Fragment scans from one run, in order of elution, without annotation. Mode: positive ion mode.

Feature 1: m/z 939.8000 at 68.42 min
(391.1566 13) / (589.6309 4)
(599.7529 9) / (600.6225 5)
(602.7439 4) / (609.5562 5)
(623.7024 17) / (641.4473 13)
(647.3105 4) / (655.6545 15)
(657.5732 13) / (659.6401 16)
(683.6761 15) / (685.6044 5)
(687.5005 4) / (813.7712 7)
(878.0913 4) / (879.6754 33)
(880.8047 9) / (882.2081 7)
(883.0775 4) / (894.0286 8)
(895.9856 4) / (903.9630 9)
(904.8783 5) / (907.8760 4)
(921.9048 100) / (922.9202 19)

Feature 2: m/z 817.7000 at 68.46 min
(184.0472 100) / (185.0376 15)
(186.0168 3) / (500.5274 1)
(532.6791 1) / (534.6843 2)
(560.6453 2) / (562.5546 1)
(573.4988 3) / (574.6097 5)
(575.6458 1) / (587.6663 2)
(588.6407 4) / (589.7014 1)
(602.6595 2) / (603.7399 1)
(757.7257 1) / (798.8236 21)
(799.8243 17) / (800.8041 2)

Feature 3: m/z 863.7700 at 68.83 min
(521.5731 19) / (532.5357 22)
(547.5287 20) / (549.6157 30)
(563.5541 21) / (564.6911 24)
(575.6705 27) / (576.6567 20)
(579.7466 22) / (581.5896 49)
(583.6254 92) / (585.5994 67)
(591.5985 23) / (592.6517 75)
(593.5911 28) / (595.5624 50)
(597.6588 21) / (606.6621 22)
(607.5669 82) / (608.7244 19)
(609.6394 45) / (621.5225 82)
(623.5981 36) / (804.7946 43)
(828.9152 43) / (845.1917 22)
(845.8958 51) / (846.9205 100)

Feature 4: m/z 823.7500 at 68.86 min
(263.2172 2) / (264.1973 1)
(265.2759 1) / (521.5350 7)
(522.4926 24) / (523.5094 43)
(524.5265 49) / (525.5645 38)
(526.5176 26) / (547.5001 12)
(548.5301 51) / (549.5255 85)
(550.5629 100) / (551.5541 80)
(552.5399 51) / (575.5594 8)
(576.5577 34) / (577.5501 74)
(578.5652 65) / (579.6014 7)
(580.6055 5) / (604.6769 2)
(605.6023 5) / (606.5739 4)
(764.7053 3) / (788.8677 3)
(805.7897 18) / (806.7943 35)

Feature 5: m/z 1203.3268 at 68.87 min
(149.0442 88) / (150.0439 9)
(167.0546 23) / (221.0833 100)
(222.0839 16) / (225.0418 76)
(226.0420 12) / (239.0938 43)
(240.0937 9) / (281.0500 57)
(282.0503 17) / (285.0085 52)
(286.0093 9) / (299.0604 90)
(300.0604 25) / (341.0163 60)
(342.0161 19) / (344.9734 16)
(355.0681 92) / (356.0689 38)
(359.0270 82) / (360.0259 28)
(400.9820 13) / (415.0352 31)
(416.0362 13) / (418.9913 9)
(429.0880 14) / (430.0839 9)

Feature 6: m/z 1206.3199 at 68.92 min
(250.8528 17) / (267.0756 17)
(281.0650 74) / (282.1378 36)
(283.1617 40) / (341.0691 42)
(342.1015 36) / (343.0768 34)
(344.1023 25) / (355.0632 77)
(356.1935 52) / (357.1447 77)
(358.1441 19) / (414.9390 17)
(429.1946 88) / (430.1245 86)
(431.1176 100) / (432.2323 53)
(433.1664 19) / (503.1953 35)
(504.1507 40) / (505.1549 62)
(506.2118 27) / (507.2508 19)
(653.2520 15) / (1172.1548 26)
(1173.2128 27) / (1188.4797 17)

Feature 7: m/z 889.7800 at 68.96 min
(549.7192 7) / (573.5952 10)
(574.4955 10) / (575.7732 6)
(576.7172 12) / (578.7631 5)
(589.6569 27) / (590.5806 32)
(591.6678 11) / (592.5820 14)
(593.6678 5) / (601.6620 5)
(602.7657 9) / (607.5167 12)
(609.6674 15) / (611.5892 8)
(615.6133 5) / (616.6377 8)
(617.6321 12) / (618.5676 37)
(619.5282 7) / (621.5529 5)
(635.6828 8) / (829.9126 8)
(844.8865 5) / (854.8457 41)
(871.8094 16) / (872.8950 100)

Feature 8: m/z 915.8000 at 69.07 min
(339.4142 3) / (549.5673 3)
(573.6350 6) / (577.6990 4)
(579.4307 4) / (586.9729 4)
(599.6383 6) / (601.7706 9)
(602.6277 7) / (603.8845 7)
(604.7777 7) / (615.7061 12)
(616.5916 20) / (617.6134 5)
(618.6105 7) / (632.6752 3)
(633.7090 6) / (635.7032 5)
(645.6177 3) / (661.7770 3)
(785.8411 5) / (855.9077 19)
(856.7267 6) / (879.9594 5)
(880.9669 13) / (897.2125 15)
(898.1593 26) / (898.8601 100)

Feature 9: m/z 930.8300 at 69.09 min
(551.8414 18) / (600.7301 19)
(603.5687 18) / (615.5956 23)
(617.6744 59) / (624.0600 16)
(624.7341 29) / (625.6873 38)
(631.6302 33) / (633.6637 39)
(646.6046 34) / (647.6661 21)
(648.7941 59) / (649.6946 23)
(650.8542 19) / (658.8087 16)
(667.4468 20) / (672.6786 21)
(673.6891 28) / (674.7946 22)
(868.0658 28) / (872.7917 18)
(886.0720 85) / (895.0206 19)
(895.8370 47) / (912.2240 38)
(913.1909 100) / (914.0551 90)

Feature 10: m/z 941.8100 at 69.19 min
(348.2787 8) / (576.6311 24)
(577.6485 7) / (601.7225 15)
(602.7053 15) / (603.5201 8)
(613.7257 16) / (614.6431 12)
(629.5381 8) / (631.0381 8)
(643.5354 14) / (647.7062 10)
(659.5675 25) / (660.6464 15)
(661.8613 8) / (685.7060 36)
(703.6948 9) / (782.1152 7)
(841.7986 9) / (866.9712 8)
(878.8202 7) / (881.9429 48)
(882.8398 21) / (891.6503 8)
(896.1238 10) / (896.9894 8)
(924.0276 100) / (924.9669 24)

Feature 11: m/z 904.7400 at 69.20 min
(599.6166 5) / (600.6395 3)
(601.6302 8) / (602.6432 4)
(621.6244 63) / (622.6245 31)
(623.6140 100) / (624.6000 45)
(625.6504 3)

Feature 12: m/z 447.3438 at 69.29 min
(85.0902 18) / (99.0772 16)
(141.0607 70) / (148.9385 8)
(167.0327 1) / (287.8605 2)
(289.1066 100) / (290.0002 1)
(307.1693 34) / (429.3611 2)
(431.1381 2)

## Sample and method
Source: Mus musculus
MS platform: LTQ Orbitrap Velos
Sample: material: lung; time: 1 days; method: lipidomics LC-MS/MS positive mode, LTQ Orbitrap Velos
Dataset: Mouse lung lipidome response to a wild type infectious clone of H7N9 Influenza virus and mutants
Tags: omics, lipidomics, H7N9
MassIVE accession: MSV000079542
